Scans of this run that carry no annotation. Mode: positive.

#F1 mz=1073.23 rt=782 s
strong (>30%): 91.0574 167.0554 285.0092 299.0610 355.0701 356.0708 359.0286 360.0294
medium (5-30%): 149.0448 223.0636 225.0429 239.0950 268.9779 286.0098 300.0616 371.1017 372.1017 373.0803 429.0887 430.0894 541.1196 543.1198

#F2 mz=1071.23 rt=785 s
strong (>30%): 541.1204
medium (5-30%): 467.1033 507.0939 615.1416 1003.2416
weak (<5%): 227.1262 581.1150 1030.0925

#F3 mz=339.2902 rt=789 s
strong (>30%): 339.2898
medium (5-30%): 81.0701 83.0856 93.0699 95.0856 97.1010 109.1012 121.1011
weak (<5%): 79.0544 85.1016 97.0645 107.0854 111.0807 111.1169 122.1644 123.1165 135.1165 149.1324

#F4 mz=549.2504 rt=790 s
strong (>30%): 228.9785 475.2135 549.2500
medium (5-30%): 154.9416 172.9521 190.9629 210.9679 232.9285 246.9891 321.2093 339.2201 419.1885 457.2026 493.2209
weak (<5%): 136.9314 401.1804

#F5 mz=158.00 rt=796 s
strong (>30%): 97.0077 106.9920 125.0026
medium (5-30%): 78.9972
weak (<5%): 87.0441 111.9686

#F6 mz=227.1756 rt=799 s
strong (>30%): 100.1121 209.1651 227.1757
weak (<5%): 83.0856

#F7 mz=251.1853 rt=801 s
strong (>30%): 117.0911
medium (5-30%): 175.1331 251.1859
weak (<5%): 84.9597 212.9235

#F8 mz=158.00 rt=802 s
strong (>30%): 97.0077 106.9920 125.0026
medium (5-30%): 78.9972

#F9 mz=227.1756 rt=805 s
strong (>30%): 100.1121 209.1650 227.1758
medium (5-30%): 83.0857
weak (<5%): 203.9384

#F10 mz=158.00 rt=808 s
strong (>30%): 97.0077 106.9920 125.0026
medium (5-30%): 78.9972

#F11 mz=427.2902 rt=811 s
strong (>30%): 83.0493 127.0754 141.0911
medium (5-30%): 81.0700 85.0649 87.0442 99.0441 101.0600 129.0911
weak (<5%): 159.1014

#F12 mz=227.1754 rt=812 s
strong (>30%): 100.1121 209.1649 227.1758
medium (5-30%): 83.0856
weak (<5%): 203.9382

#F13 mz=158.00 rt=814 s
strong (>30%): 97.0076 106.9920 125.0026
medium (5-30%): 78.9972
weak (<5%): 111.9685

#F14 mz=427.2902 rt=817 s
strong (>30%): 83.0493 127.0754 141.0911
medium (5-30%): 81.0701 85.0648 87.0442 101.0600 129.0911 159.1018
weak (<5%): 99.0441 109.0646

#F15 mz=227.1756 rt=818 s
strong (>30%): 100.1121 209.1651 227.1756
medium (5-30%): 83.0857
weak (<5%): 203.9385 208.9446

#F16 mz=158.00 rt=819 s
strong (>30%): 97.0076 106.9920 125.0026
medium (5-30%): 78.9973
weak (<5%): 111.9683

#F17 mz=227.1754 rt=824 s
strong (>30%): 100.1121 209.1650 227.1757
medium (5-30%): 83.0857
weak (<5%): 203.9383

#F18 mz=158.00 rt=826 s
strong (>30%): 97.0077 106.9920 125.0026
medium (5-30%): 78.9973

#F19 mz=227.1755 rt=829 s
strong (>30%): 100.1121 209.1650 227.1757
medium (5-30%): 83.0856
weak (<5%): 208.9443

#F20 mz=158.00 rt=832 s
strong (>30%): 97.0077 106.9920 125.0026
medium (5-30%): 78.9972
weak (<5%): 111.9684

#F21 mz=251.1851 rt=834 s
strong (>30%): 117.0910
medium (5-30%): 115.0752 175.1324 251.1855
weak (<5%): 135.1017

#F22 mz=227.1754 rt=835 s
strong (>30%): 100.1121 209.1651 227.1757
medium (5-30%): 83.0856
weak (<5%): 203.9382 208.9438

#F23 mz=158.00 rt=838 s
strong (>30%): 97.0076 106.9920 125.0026
medium (5-30%): 78.9971 111.9683

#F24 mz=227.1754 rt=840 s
strong (>30%): 100.1121 209.1651 227.1757
medium (5-30%): 83.0857
weak (<5%): 203.9384

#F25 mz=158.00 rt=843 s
strong (>30%): 97.0076 106.9920 125.0025
medium (5-30%): 78.9972 111.9682

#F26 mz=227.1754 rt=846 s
strong (>30%): 100.1121 209.1650 227.1757
medium (5-30%): 83.0854
weak (<5%): 203.9389

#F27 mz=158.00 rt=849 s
strong (>30%): 97.0077 106.9920 125.0026
medium (5-30%): 78.9972
weak (<5%): 111.9685

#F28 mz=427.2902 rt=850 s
strong (>30%): 83.0493 127.0755
medium (5-30%): 81.0701 87.0441 101.0597 129.0907 141.0910 159.1014
weak (<5%): 85.0648 99.0440

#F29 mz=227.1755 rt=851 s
strong (>30%): 100.1121 209.1651 227.1758
medium (5-30%): 83.0857
weak (<5%): 203.9388

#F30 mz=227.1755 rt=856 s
strong (>30%): 100.1121 209.1649 227.1756
medium (5-30%): 83.0858

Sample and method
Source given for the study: environmental samples
Acquired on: Q Exactive
Preparation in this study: Dissolved organic matter extracted by solid phase extraction (PPL); untargeted LC-MS/MS on a Q Exactive.
Study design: Coral reef dissolved organic matter was extracted from incubation experiments in Hawaii and analysed by untargeted LC-MS/MS. The design likely compares incubations with different benthic organisms and water sources.
This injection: material: coral reef dissolved organic matter (PPL extract); extract: solid phase extraction PPL; setting: coral reef incubation experiment
Dataset: Coral reef DOM - REACTOME Hawaii 2017
Repository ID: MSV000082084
